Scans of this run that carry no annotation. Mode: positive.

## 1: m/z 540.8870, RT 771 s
129.986	192
135.009	121
158.964	270
185.117	116
197.962	130
200.952	999
201.955	126
230.931	97
243.936	145
251.121	93
265.968	112
336.930	135
339.028	123
410.233	107
446.910	126
473.410	102
497.215	147
539.347	135

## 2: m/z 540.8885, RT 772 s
106.948	77
130.990	80
135.003	171
158.964	143
174.939	77
197.976	82
200.953	999
202.957	88
226.950	197
265.961	96
268.944	78
269.060	70
270.977	90
324.332	64
340.022	91
431.950	80
476.871	94
517.340	78

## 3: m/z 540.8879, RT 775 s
129.986	347
158.966	266
200.888	169
200.954	999
201.960	169
221.972	166
226.952	211
263.130	187
265.964	148
268.954	226
282.301	184
288.897	154
336.931	154
362.922	163
378.916	160
383.349	187
407.177	157
471.275	148

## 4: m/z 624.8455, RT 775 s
158.964	482
159.980	208
200.953	309
201.959	147
216.924	757
226.951	999
227.954	150
243.940	162
293.001	159
336.926	170
339.052	196
352.902	196
404.941	176
434.892	170
481.854	170
533.858	156
558.343	165
621.919	176

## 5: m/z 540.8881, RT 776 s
107.967	157
129.985	200
135.001	370
158.963	232
197.981	165
200.953	999
201.949	260
217.067	157
226.948	365
242.944	120
265.953	137
266.988	122
270.977	127
283.277	170
294.940	145
298.912	130
336.927	120
381.183	110

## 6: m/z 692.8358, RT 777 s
138.070	200
158.963	458
201.957	173
216.923	411
218.920	206
226.776	150
226.951	999
256.954	156
294.935	176
311.304	170
321.270	159
323.153	150
336.931	170
352.899	529
354.908	147
362.920	300
472.897	170
474.952	167

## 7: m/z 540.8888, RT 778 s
125.022	87
129.985	160
132.983	86
135.007	183
143.160	69
150.047	94
158.959	89
181.077	99
200.953	999
201.954	104
218.965	76
226.954	128
238.949	101
265.961	107
270.959	82
271.087	86
337.190	77
464.230	69

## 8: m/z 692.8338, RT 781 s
140.962	166
158.966	329
200.952	155
226.952	999
242.927	175
268.963	236
284.918	239
336.929	163
352.893	343
355.258	160
362.923	245
404.906	324
420.885	605
421.894	228
472.895	290
487.904	169
556.853	220
608.903	234

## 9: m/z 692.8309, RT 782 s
158.928	134
158.961	115
160.995	97
200.952	214
200.982	99
216.923	386
218.924	118
226.952	999
256.121	103
265.960	145
284.903	95
336.913	113
352.895	172
354.894	162
362.930	107
420.900	122
430.916	151
592.840	115

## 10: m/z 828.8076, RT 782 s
135.051	133
158.964	770
216.924	167
226.950	999
228.953	135
242.924	150
294.936	214
352.899	529
362.926	194
404.917	182
420.885	404
430.915	246
431.913	138
472.895	266
488.870	153
612.859	140
640.871	135
691.819	160

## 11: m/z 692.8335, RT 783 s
158.964	321
200.949	321
216.920	258
226.952	999
265.962	189
268.961	145
270.985	152
336.922	179
352.893	321
362.927	292
401.925	179
420.141	145
420.881	279
422.881	158
472.905	255
473.303	155
540.884	189
690.530	166

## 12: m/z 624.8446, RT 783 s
107.967	179
158.964	724
159.971	173
200.951	414
216.920	547
218.919	297
226.948	999
268.944	204
309.945	186
319.236	173
336.918	291
339.158	164
352.887	278
366.906	232
404.920	257
405.901	182
420.882	247
460.907	198

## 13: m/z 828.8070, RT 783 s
158.965	402
226.952	999
227.956	256
294.934	215
352.895	339
362.921	632
378.920	161
404.905	244
420.888	519
421.914	161
422.872	149
430.910	459
432.914	152
489.876	158
566.891	215
608.877	273
621.526	158
702.870	164

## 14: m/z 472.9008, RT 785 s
127.098	222
135.004	204
158.965	350
193.089	211
200.061	146
200.952	999
226.947	310
240.099	186
242.055	182
260.039	190
265.954	233
291.230	226
298.265	175
307.153	153
401.811	190
403.213	190
417.223	171
429.339	215

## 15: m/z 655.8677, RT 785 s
135.000	98
158.965	256
200.952	240
226.952	999
263.106	106
279.907	104
294.936	168
336.927	378
345.134	96
362.921	166
363.928	106
404.910	140
430.916	196
472.900	200
540.879	114
541.902	125
608.873	200
638.844	101

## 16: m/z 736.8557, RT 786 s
90.980	104
135.001	78
158.963	213
226.951	999
227.960	124
243.933	71
294.944	180
353.096	72
362.926	660
394.873	83
417.896	84
430.915	568
434.888	74
498.903	298
566.890	179
634.879	266
635.895	84
702.863	194

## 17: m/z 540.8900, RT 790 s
129.991	46
146.986	44
158.966	107
177.094	84
200.954	999
201.957	75
202.983	45
208.947	44
226.951	173
236.922	49
240.908	44
268.969	51
336.927	58
339.164	43
378.909	68
393.246	44
510.307	45
538.414	43

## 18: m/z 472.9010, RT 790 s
90.984	87
132.969	107
135.008	95
158.964	157
159.962	101
174.937	131
177.070	131
200.952	999
201.964	89
203.068	89
226.955	147
255.133	97
264.876	93
267.125	115
271.065	97
338.845	119
355.179	109
363.194	111

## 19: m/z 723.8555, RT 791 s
158.965	311
166.081	157
200.957	171
226.954	999
294.937	232
330.913	209
362.933	238
404.924	186
430.917	529
448.882	174
540.887	253
590.336	192
608.873	279
651.895	154
676.868	235
699.002	215
714.829	186
721.570	168

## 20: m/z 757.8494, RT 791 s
158.965	224
226.953	999
254.879	175
280.894	163
294.945	230
306.185	207
336.924	274
362.928	577
417.936	186
420.883	184
430.912	568
472.900	329
484.863	280
488.872	239
498.898	501
566.880	172
744.844	207
746.854	178

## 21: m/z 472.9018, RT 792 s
158.964	277
173.080	105
173.098	161
174.954	116
200.952	999
236.915	130
242.928	203
243.944	105
280.874	121
291.166	103
301.132	107
334.860	125
336.920	103
378.844	105
421.699	105
422.860	132
452.823	130
471.285	123

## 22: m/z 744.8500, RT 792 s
158.965	619
200.954	873
226.952	999
227.958	206
242.928	271
268.943	180
288.923	193
336.924	793
362.932	319
363.937	174
375.142	161
382.903	197
391.172	193
404.919	919
528.841	168
564.777	216
566.888	171
592.794	180

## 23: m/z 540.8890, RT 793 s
158.964	237
174.956	73
200.954	999
220.024	80
220.934	124
226.951	139
227.953	70
242.941	110
256.913	75
268.935	73
288.925	84
324.897	81
351.905	70
360.891	77
418.852	77
448.877	79
465.408	72
539.342	75

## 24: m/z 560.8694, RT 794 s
90.975	226
158.965	664
200.955	164
204.956	155
220.934	999
220.970	213
222.930	187
226.949	287
238.943	203
268.222	216
288.925	938
289.927	216
296.098	222
330.910	261
373.122	180
422.882	164
435.162	171
451.482	216

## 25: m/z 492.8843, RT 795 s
90.975	151
129.987	170
158.967	176
188.920	140
220.935	999
226.948	247
262.922	209
266.907	173
277.108	154
288.924	351
328.871	143
328.900	170
329.879	173
346.882	162
356.914	151
376.849	154
392.895	145
491.324	151

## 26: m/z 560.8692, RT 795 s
124.048	140
158.967	250
194.936	129
220.937	727
224.930	189
263.126	148
286.900	167
288.924	999
290.919	132
298.889	159
307.165	170
346.902	167
359.151	159
398.856	140
403.774	132
412.143	135
435.096	137
456.861	145

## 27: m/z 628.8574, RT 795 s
132.988	135
158.965	428
163.005	135
204.970	202
220.932	175
226.954	242
227.951	151
246.948	137
288.922	999
289.904	148
372.822	137
376.880	156
420.884	121
422.862	140
466.865	148
480.796	132
482.867	127
563.772	124

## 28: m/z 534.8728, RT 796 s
159.964	188
194.938	433
205.138	184
212.938	188
214.935	164
220.938	201
226.950	170
262.924	999
288.924	188
318.882	181
330.895	177
330.924	167
336.881	160
358.875	188
374.823	218
395.803	164
440.838	170
483.780	205

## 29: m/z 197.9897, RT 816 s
114.090	175
116.927	267
116.942	194
120.949	150
122.946	398
127.006	165
138.948	356
139.955	162
140.958	264
141.056	156
150.948	210
150.975	175
156.965	356
158.968	595
168.959	194
174.973	999
176.982	430
178.981	156

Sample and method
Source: Acropora yongei
Mass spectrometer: maXis
Sample: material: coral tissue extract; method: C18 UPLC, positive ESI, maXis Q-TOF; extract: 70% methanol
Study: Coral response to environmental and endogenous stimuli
